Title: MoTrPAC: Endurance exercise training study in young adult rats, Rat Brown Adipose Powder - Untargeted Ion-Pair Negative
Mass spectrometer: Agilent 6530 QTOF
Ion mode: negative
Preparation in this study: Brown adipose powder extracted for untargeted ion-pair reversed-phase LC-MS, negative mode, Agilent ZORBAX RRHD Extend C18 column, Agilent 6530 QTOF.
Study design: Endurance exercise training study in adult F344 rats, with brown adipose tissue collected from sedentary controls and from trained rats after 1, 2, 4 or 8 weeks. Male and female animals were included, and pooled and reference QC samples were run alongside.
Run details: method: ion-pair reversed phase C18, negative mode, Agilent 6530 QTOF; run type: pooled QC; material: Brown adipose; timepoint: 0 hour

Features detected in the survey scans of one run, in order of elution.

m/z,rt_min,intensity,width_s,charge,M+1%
455.015,13.10,4.3e3,43,-,-
496.275,13.10,4.1e3,5,-,-
401.338,13.10,4.1e3,6,-,-
547.032,13.10,4.0e3,27,-,-
509.014,13.10,3.4e3,43,-,-
332.183,13.10,3.0e3,4,-,-
610.042,13.10,2.8e3,16,-,-
461.018,13.10,2.4e3,58,-,-
369.001,13.10,2.2e3,30,-,-
544.036,13.10,2.1e3,9,-,-
742.045,13.10,2.0e3,18,-,-
580.041,13.10,1.9e3,11,-,-
593.029,13.12,4.5e3,58,-,-
473.010,13.12,4.2e3,44,-,-
503.015,13.12,3.7e3,42,-,-
467.300,13.12,3.5e3,10,-,-
459.008,13.12,2.7e3,27,-,-
421.014,13.12,2.7e3,43,-,-
779.041,13.12,2.6e3,33,-,-
405.264,13.12,2.3e3,7,-,-
538.019,13.12,2.2e3,31,-,-
506.023,13.12,2.1e3,31,-,-
395.007,13.12,2.0e3,14,-,-
407.280,13.12,1.9e3,12,-,-
589.029,13.14,4.2e3,62,-,-
507.028,13.14,3.2e3,20,-,-
381.004,13.14,2.5e3,21,-,-
602.031,13.14,2.5e3,14,-,-
664.028,13.14,2.0e3,10,-,-
615.034,13.15,5.0e3,20,-,-
501.020,13.15,4.4e3,27,-,-
543.032,13.15,4.2e3,28,-,-
529.025,13.15,3.9e3,41,-,-
498.289,13.15,3.7e3,6,-,-
451.004,13.15,3.1e3,12,-,-
419.007,13.15,2.8e3,15,-,-
445.014,13.15,2.6e3,23,-,-
676.047,13.15,2.0e3,10,-,-
586.031,13.15,1.9e3,32,-,-
343.000,13.15,1.9e3,16,-,-
537.021,13.17,6.1e3,45,-,-
505.015,13.17,5.1e3,35,-,-
689.035,13.17,4.2e3,17,-,-
375.179,13.17,4.2e3,5,-,-
843.048,13.17,3.4e3,14,-,-
481.020,13.17,3.3e3,13,-,-
457.014,13.17,2.9e3,22,-,-
413.010,13.17,2.5e3,22,-,-
666.043,13.17,2.3e3,16,-,-
560.030,13.17,2.2e3,15,-,-
835.041,13.17,2.1e3,19,-,-
378.153,13.19,5.9e3,4,-,-
563.023,13.19,4.6e3,62,-,-
623.036,13.19,4.4e3,36,-,-
467.016,13.19,3.3e3,29,-,-
769.042,13.19,3.2e3,10,-,-
475.014,13.19,3.1e3,21,-,-
626.033,13.19,2.2e3,12,-,-
686.032,13.19,2.2e3,10,-,-
556.018,13.19,2.1e3,25,-,-
606.028,13.19,2.1e3,7,-,-
752.047,13.19,2.0e3,28,-,-
516.022,13.19,2.0e3,22,-,-
859.047,13.19,1.8e3,23,-,-
849.042,13.19,1.8e3,23,-,-
727.033,13.20,5.1e3,19,-,-
545.027,13.20,4.5e3,47,-,-
523.015,13.20,4.4e3,32,1,34
533.019,13.20,4.4e3,41,1,44
575.031,13.20,4.4e3,47,1,59
591.032,13.20,4.3e3,19,-,-
553.025,13.20,4.2e3,9,-,-
749.048,13.20,3.9e3,59,-,-
725.032,13.20,3.9e3,10,-,-
557.032,13.20,3.5e3,45,-,-
493.018,13.20,3.4e3,43,-,-
507.018,13.20,3.2e3,9,-,-
451.013,13.20,3.0e3,18,-,-
554.014,13.20,2.2e3,35,-,-
566.024,13.20,2.2e3,35,-,-
383.011,13.20,2.1e3,18,-,-
387.004,13.20,1.9e3,6,-,-
583.029,13.22,5.9e3,43,-,-
671.037,13.22,4.6e3,52,-,-
811.045,13.22,3.1e3,19,-,-
463.008,13.22,2.9e3,33,-,-
642.038,13.22,2.9e3,13,-,-
684.040,13.22,2.7e3,14,-,-
479.014,13.22,2.6e3,29,-,-
807.045,13.22,2.5e3,23,-,-
626.044,13.22,2.4e3,7,-,-
634.037,13.22,2.3e3,16,-,-
558.035,13.22,2.3e3,36,-,-
910.997,13.22,2.1e3,13,-,-
611.032,13.24,5.3e3,41,1,45
497.021,13.24,3.8e3,53,-,-
817.041,13.24,2.9e3,20,-,-
425.008,13.24,2.3e3,25,-,-
421.007,13.24,2.3e3,25,-,-
514.024,13.24,2.2e3,40,-,-
